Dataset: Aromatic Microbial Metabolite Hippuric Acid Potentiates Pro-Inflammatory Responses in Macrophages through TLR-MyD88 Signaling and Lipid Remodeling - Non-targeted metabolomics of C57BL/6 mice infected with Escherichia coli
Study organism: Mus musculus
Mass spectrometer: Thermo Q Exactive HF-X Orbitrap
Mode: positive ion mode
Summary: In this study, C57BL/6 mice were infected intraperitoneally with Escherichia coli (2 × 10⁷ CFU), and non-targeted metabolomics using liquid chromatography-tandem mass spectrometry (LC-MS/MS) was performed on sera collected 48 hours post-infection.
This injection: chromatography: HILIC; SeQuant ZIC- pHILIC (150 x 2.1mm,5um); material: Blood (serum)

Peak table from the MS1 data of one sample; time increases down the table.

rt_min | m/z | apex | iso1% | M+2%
16.06 | 656.803 | 3.0e5 | - | -
16.06 | 572.807 | 3.0e5 | - | -
16.06 | 742.758 | 3.0e5 | - | -
16.06 | 74.229 | 2.3e5 | - | -
16.06 | 79.724 | 2.2e5 | - | -
16.06 | 233.079 | 2.2e5 | - | -
16.06 | 273.168 | 2.0e5 | - | -
16.06 | 261.110 | 1.4e5 | - | -
16.08 | 264.899 | 4.8e6 | - | -
16.08 | 548.866 | 4.4e6 | 11 | -
16.08 | 442.901 | 3.3e6 | 8 | -
16.08 | 157.084 | 2.5e6 | - | -
16.08 | 610.866 | 2.5e6 | - | -
16.08 | 235.922 | 2.4e6 | - | -
16.08 | 636.794 | 1.9e6 | - | -
16.08 | 663.849 | 1.5e6 | 21 | -
16.08 | 694.849 | 1.4e6 | - | -
16.08 | 173.079 | 1.3e6 | - | -
16.08 | 579.866 | 1.1e6 | - | -
16.08 | 147.998 | 1.1e6 | - | -
16.08 | 128.960 | 8.8e5 | - | -
16.08 | 128.962 | 7.9e5 | - | -
16.08 | 410.882 | 7.1e5 | - | -
16.08 | 274.901 | 6.9e5 | - | -
16.08 | 275.940 | 6.3e5 | - | -
16.08 | 528.857 | 5.8e5 | - | -
16.08 | 528.889 | 4.7e5 | - | -
16.08 | 403.886 | 4.0e5 | - | -
16.08 | 382.873 | 4.0e5 | - | -
16.08 | 717.332 | 3.4e5 | 68 | -
16.08 | 591.359 | 3.2e5 | - | -
16.08 | 583.811 | 2.8e5 | - | -
16.08 | 615.815 | 2.7e5 | - | -
16.08 | 234.947 | 2.5e5 | - | -
16.08 | 74.228 | 2.3e5 | - | -
16.08 | 79.724 | 2.2e5 | - | -
16.08 | 447.349 | 2.2e5 | - | -
16.08 | 436.358 | 2.1e5 | - | -
16.08 | 644.793 | 2.1e5 | - | -
16.08 | 538.803 | 2.0e5 | - | -
16.08 | 268.894 | 1.9e5 | - | -
16.08 | 464.144 | 1.8e5 | - | -
16.09 | 128.951 | 4.0e6 | - | -
16.09 | 530.829 | 3.2e6 | - | -
16.09 | 632.848 | 3.1e6 | - | -
16.09 | 716.831 | 2.0e6 | 12 | -
16.09 | 658.776 | 1.8e6 | - | -
16.09 | 621.857 | 1.5e6 | - | -
16.09 | 590.857 | 1.4e6 | - | -
16.09 | 128.948 | 1.2e6 | - | -
16.09 | 674.840 | 1.1e6 | - | -
16.09 | 466.843 | 1.1e6 | - | -
16.09 | 354.896 | 1.1e6 | - | -
16.09 | 643.839 | 8.9e5 | - | -
16.09 | 559.857 | 8.7e5 | - | -
16.09 | 129.052 | 8.4e5 | - | -
16.09 | 234.911 | 8.4e5 | - | -
16.09 | 68.727 | 7.3e5 | - | -
16.09 | 696.821 | 6.8e5 | - | -
16.09 | 720.776 | 6.1e5 | - | -
16.09 | 477.847 | 5.8e5 | - | -
16.09 | 506.875 | 5.8e5 | - | -
16.09 | 168.952 | 5.0e5 | - | -
16.09 | 622.359 | 4.4e5 | - | -
16.09 | 444.874 | 4.3e5 | - | -
16.09 | 190.954 | 4.2e5 | - | -
16.09 | 687.803 | 4.2e5 | - | -
16.09 | 85.220 | 4.1e5 | - | -
16.09 | 561.830 | 3.7e5 | - | -
16.09 | 168.964 | 3.6e5 | - | -
16.09 | 169.980 | 3.5e5 | - | -
16.09 | 340.894 | 3.4e5 | - | -
16.09 | 245.079 | 3.4e5 | - | -
16.09 | 625.789 | 3.2e5 | - | -
16.09 | 645.812 | 2.9e5 | - | -
16.09 | 191.105 | 2.5e5 | - | -
16.09 | 464.857 | 2.5e5 | - | -
16.09 | 111.710 | 2.4e5 | - | -
16.09 | 111.711 | 2.4e5 | - | -
16.09 | 168.933 | 2.2e5 | - | -
16.09 | 54.092 | 2.1e5 | - | -
16.09 | 234.904 | 2.1e5 | - | -
16.09 | 495.884 | 2.0e5 | - | -
16.11 | 486.865 | 4.3e6 | 9 | -
16.11 | 508.848 | 2.8e6 | - | -
16.11 | 592.804 | 2.7e6 | - | -
16.11 | 592.830 | 1.9e6 | 16 | -
16.11 | 236.922 | 1.5e6 | - | -
16.11 | 393.865 | 1.3e6 | - | -
16.11 | 435.856 | 1.3e6 | - | -
16.11 | 601.848 | 1.1e6 | - | -
16.11 | 581.839 | 7.1e5 | - | -
16.11 | 539.848 | 7.0e5 | - | -
16.11 | 698.768 | 6.8e5 | - | -
16.11 | 541.820 | 5.9e5 | - | -
16.11 | 727.822 | 5.1e5 | - | -
16.11 | 85.219 | 5.0e5 | - | -
16.11 | 282.910 | 3.3e5 | - | -
16.11 | 498.810 | 3.2e5 | - | -
16.11 | 64.020 | 2.2e5 | - | -
16.11 | 426.869 | 2.2e5 | - | -
16.13 | 464.884 | 4.0e6 | 6 | -
16.13 | 570.848 | 3.3e6 | 12 | -
16.13 | 314.903 | 2.2e6 | - | -
16.13 | 654.830 | 2.2e6 | 9 | -
16.13 | 358.893 | 2.0e6 | - | -
16.13 | 614.812 | 1.8e6 | - | -
16.13 | 676.812 | 1.5e6 | - | -
16.13 | 58.729 | 1.1e6 | - | -
16.13 | 58.729 | 9.5e5 | - | -
16.13 | 705.839 | 9.4e5 | - | -
16.13 | 68.727 | 9.3e5 | - | -
16.13 | 738.813 | 8.0e5 | - | -
16.13 | 466.856 | 7.9e5 | - | -
16.13 | 519.838 | 6.9e5 | - | -
16.13 | 104.009 | 6.7e5 | - | -
16.13 | 497.856 | 6.4e5 | - | -
16.13 | 494.865 | 6.3e5 | - | -
16.13 | 230.947 | 6.0e5 | - | -
16.13 | 499.829 | 6.0e5 | - | -
16.13 | 370.864 | 5.7e5 | - | -
16.13 | 301.141 | 5.4e5 | - | -
16.13 | 527.888 | 5.3e5 | - | -
16.13 | 398.886 | 5.2e5 | - | -
16.13 | 623.830 | 5.0e5 | - | -
16.13 | 665.821 | 4.9e5 | - | -
16.13 | 335.126 | 4.7e5 | 31 | -
16.13 | 239.162 | 4.6e5 | - | -
16.13 | 675.341 | 4.4e5 | - | -
16.13 | 171.100 | 4.2e5 | - | -
16.13 | 432.864 | 4.1e5 | - | -
16.13 | 605.793 | 3.9e5 | - | -
16.13 | 455.865 | 3.6e5 | - | -
16.13 | 382.905 | 3.4e5 | - | -
16.13 | 358.880 | 3.3e5 | - | -
16.13 | 360.923 | 3.3e5 | - | -
16.13 | 209.973 | 3.2e5 | - | -
16.13 | 95.217 | 3.0e5 | - | -
16.13 | 633.350 | 3.0e5 | - | -
16.13 | 95.218 | 2.6e5 | - | -
16.13 | 136.074 | 2.3e5 | - | -
16.13 | 582.792 | 2.3e5 | - | -
16.13 | 65.013 | 2.0e5 | - | -
16.13 | 202.922 | 1.9e5 | - | -
16.15 | 392.846 | 1.5e6 | - | -
16.15 | 413.874 | 6.9e5 | - | -
16.15 | 612.839 | 6.2e5 | - | -
16.15 | 550.839 | 6.0e5 | - | -
16.15 | 102.974 | 4.1e5 | - | -
16.15 | 633.851 | 3.8e5 | - | -
16.15 | 538.829 | 3.4e5 | - | -
16.15 | 128.529 | 3.2e5 | - | -
16.15 | 226.937 | 2.8e5 | - | -
16.15 | 185.116 | 2.6e5 | - | -
16.15 | 186.957 | 2.5e5 | - | -
16.15 | 68.733 | 2.4e5 | - | -
16.15 | 214.940 | 2.4e5 | - | -
16.15 | 594.805 | 2.3e5 | - | -
16.15 | 121.029 | 2.1e5 | - | -
16.15 | 68.733 | 2.0e5 | - | -
16.15 | 718.804 | 1.9e5 | - | -
16.15 | 307.897 | 1.4e5 | - | -
16.17 | 88.076 | 5.3e6 | - | -
16.17 | 128.942 | 1.5e6 | - | -
16.17 | 128.958 | 1.5e6 | - | -
16.17 | 360.879 | 9.7e5 | - | -
16.17 | 413.861 | 8.8e5 | - | -
16.17 | 432.838 | 8.7e5 | - | -
16.17 | 517.866 | 7.8e5 | - | -
16.17 | 141.091 | 4.6e5 | - | -
16.17 | 475.874 | 4.3e5 | - | -
16.17 | 276.941 | 3.8e5 | - | -
16.17 | 516.847 | 3.2e5 | - | -
16.17 | 252.026 | 2.5e5 | - | -
16.17 | 476.828 | 2.5e5 | - | -
16.17 | 666.775 | 2.4e5 | - | -
16.17 | 202.925 | 1.8e5 | - | -
16.19 | 212.033 | 1.2e6 | - | -
16.19 | 292.909 | 4.3e5 | - | -
16.19 | 560.811 | 3.7e5 | - | -
16.19 | 684.812 | 2.2e5 | - | -
16.21 | 118.087 | 3.9e6 | - | -
16.21 | 128.943 | 1.6e6 | - | -
16.21 | 128.966 | 1.1e6 | - | -
16.21 | 234.926 | 5.9e5 | - | -
16.21 | 151.035 | 1.8e5 | - | -
16.22 | 322.890 | 2.2e5 | - | -
16.24 | 128.957 | 3.2e6 | - | -
16.24 | 177.091 | 2.0e5 | - | -
16.24 | 418.857 | 2.0e5 | - | -
16.24 | 280.915 | 1.1e5 | - | -
16.26 | 184.920 | 4.7e6 | - | -
16.26 | 334.874 | 7.6e5 | - | -
16.26 | 290.911 | 4.7e5 | - | -
16.28 | 250.892 | 4.4e6 | - | -
16.28 | 152.129 | 3.8e6 | - | -
16.28 | 290.885 | 2.9e6 | - | -
16.28 | 356.857 | 1.6e6 | - | -
16.28 | 462.821 | 6.8e5 | - | -
16.28 | 396.875 | 3.7e5 | - | -
